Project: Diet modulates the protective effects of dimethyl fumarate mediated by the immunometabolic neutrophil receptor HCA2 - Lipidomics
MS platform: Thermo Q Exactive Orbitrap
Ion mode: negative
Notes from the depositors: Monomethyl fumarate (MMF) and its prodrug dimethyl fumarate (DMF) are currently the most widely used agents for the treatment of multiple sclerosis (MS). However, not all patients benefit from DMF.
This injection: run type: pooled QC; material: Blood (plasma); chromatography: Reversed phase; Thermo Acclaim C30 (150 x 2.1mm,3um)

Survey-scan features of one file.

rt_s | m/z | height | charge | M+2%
832 | 943.6794 | 2.9e4 | 1 | -
833 | 1604.8709 | 2.7e5 | 1 | 36
833 | 911.6537 | 2.5e5 | 1 | 15
833 | 783.6427 | 1.5e5 | 1 | 17
833 | 979.6414 | 1.4e5 | 1 | 19
833 | 1115.6167 | 9.7e4 | 1 | 19
833 | 1183.6042 | 7.2e4 | 1 | 17
833 | 1251.5910 | 5.4e4 | 1 | -
833 | 1740.8489 | 4.7e4 | 1 | 56
833 | 1319.5788 | 4.3e4 | 1 | -
833 | 960.9135 | 3.9e4 | 2 | -
833 | 1387.5683 | 3.4e4 | 1 | -
833 | 994.9075 | 3.3e4 | 2 | -
833 | 892.9259 | 3.2e4 | 2 | -
833 | 1808.8352 | 2.9e4 | 1 | -
833 | 1550.8961 | 2.8e4 | 1 | -
835 | 1672.8598 | 1.3e5 | 1 | 41
835 | 956.6722 | 8.9e4 | 1 | 15
835 | 878.6549 | 8.9e4 | 1 | 35
835 | 1008.7253 | 5.1e4 | 1 | -
835 | 905.6743 | 4.4e4 | 1 | -
835 | 926.9206 | 4.2e4 | 2 | -
835 | 925.6687 | 2.9e4 | 1 | -
836 | 888.6842 | 2.6e5 | 1 | 18
836 | 610.5819 | 6.5e4 | 1 | -
836 | 656.5879 | 5.4e4 | 1 | -
836 | 1024.6602 | 3.7e4 | 1 | -
838 | 857.6812 | 8.0e4 | 1 | 14
839 | 1452.9032 | 3.3e4 | 1 | 37
844 | 778.5817 | 3.3e5 | 1 | 15
844 | 828.5997 | 9.0e4 | 1 | -
844 | 846.5698 | 7.5e4 | 1 | 12
844 | 788.5870 | 6.3e4 | 1 | 23
844 | 1500.9235 | 6.2e4 | 1 | 46
844 | 849.6767 | 5.0e4 | 1 | -
844 | 914.5584 | 4.8e4 | 1 | -
844 | 982.5459 | 4.0e4 | 1 | -
844 | 1050.5341 | 3.3e4 | 1 | -
846 | 820.6139 | 3.9e4 | 1 | -
846 | 864.6183 | 2.9e4 | 1 | -
846 | 873.6797 | 2.9e4 | 1 | -
846 | 918.6670 | 2.8e4 | - | -
848 | 766.5810 | 5.1e4 | 1 | -
848 | 930.6583 | 5.0e4 | 1 | -
849 | 816.6632 | 2.4e5 | - | -
849 | 862.6701 | 1.2e5 | 1 | -
849 | 752.5658 | 7.3e4 | 1 | -
849 | 852.6385 | 4.2e4 | 1 | 46
851 | 817.6500 | 2.4e5 | 1 | 14
851 | 868.6503 | 8.8e4 | - | -
851 | 757.6275 | 4.0e4 | 1 | -
854 | 812.5872 | 5.8e4 | 1 | 15
854 | 953.6292 | 4.6e4 | 1 | -
854 | 1021.6171 | 3.5e4 | 1 | -
854 | 1089.6047 | 3.0e4 | - | -
855 | 870.5696 | 1.5e5 | 1 | 25
855 | 938.5581 | 8.7e4 | 1 | -
855 | 1006.5453 | 7.8e4 | 1 | 23
855 | 1074.5329 | 5.9e4 | 1 | 22
855 | 1142.5195 | 4.3e4 | 1 | 28
855 | 1118.5810 | 3.8e4 | 1 | -
855 | 1210.5076 | 3.5e4 | 1 | 26
855 | 1186.5687 | 3.3e4 | 1 | -
855 | 660.8764 | 2.8e4 | - | -
857 | 884.6457 | 1.8e5 | 1 | 25
857 | 914.6180 | 7.4e4 | 1 | 14
857 | 982.6056 | 5.4e4 | 1 | 16
857 | 1050.5936 | 4.5e4 | 1 | -
857 | 786.6075 | 3.6e4 | 1 | -
857 | 952.6339 | 3.5e4 | - | -
857 | 565.1290 | 3.3e4 | - | -
857 | 869.6873 | 3.2e4 | 1 | -
857 | 1042.5672 | 2.8e4 | 1 | -
860 | 838.6029 | 2.3e5 | 1 | 15
860 | 910.6613 | 9.6e4 | - | -
860 | 794.6575 | 6.9e4 | 1 | 17
860 | 906.5908 | 5.5e4 | 1 | 19
860 | 908.6475 | 5.3e4 | 1 | -
860 | 974.5786 | 3.1e4 | 1 | -
861 | 840.6635 | 1.6e5 | 1 | -
861 | 892.6508 | 1.4e5 | 1 | -
861 | 940.6783 | 7.0e4 | 1 | 18
861 | 605.8922 | 4.3e4 | - | -
861 | 537.9038 | 4.1e4 | - | -
861 | 889.6805 | 4.0e4 | 1 | -
861 | 498.7874 | 2.8e4 | - | -
863 | 872.6901 | 2.8e5 | 1 | 17
863 | 826.6842 | 1.7e5 | 1 | 16
863 | 1225.8244 | 3.2e4 | 1 | 45
867 | 588.9014 | 3.1e5 | 1 | -
867 | 520.9132 | 2.6e5 | - | -
867 | 656.8898 | 2.2e5 | 1 | 5
867 | 724.8778 | 1.6e5 | 1 | -
867 | 792.8659 | 1.1e5 | 1 | -
867 | 670.9056 | 9.7e4 | - | -
867 | 866.6346 | 9.5e4 | 1 | -
867 | 738.8935 | 8.2e4 | 1 | -
867 | 806.8816 | 6.1e4 | 1 | -
867 | 984.5623 | 4.8e4 | 1 | -
867 | 673.8803 | 3.5e4 | - | -
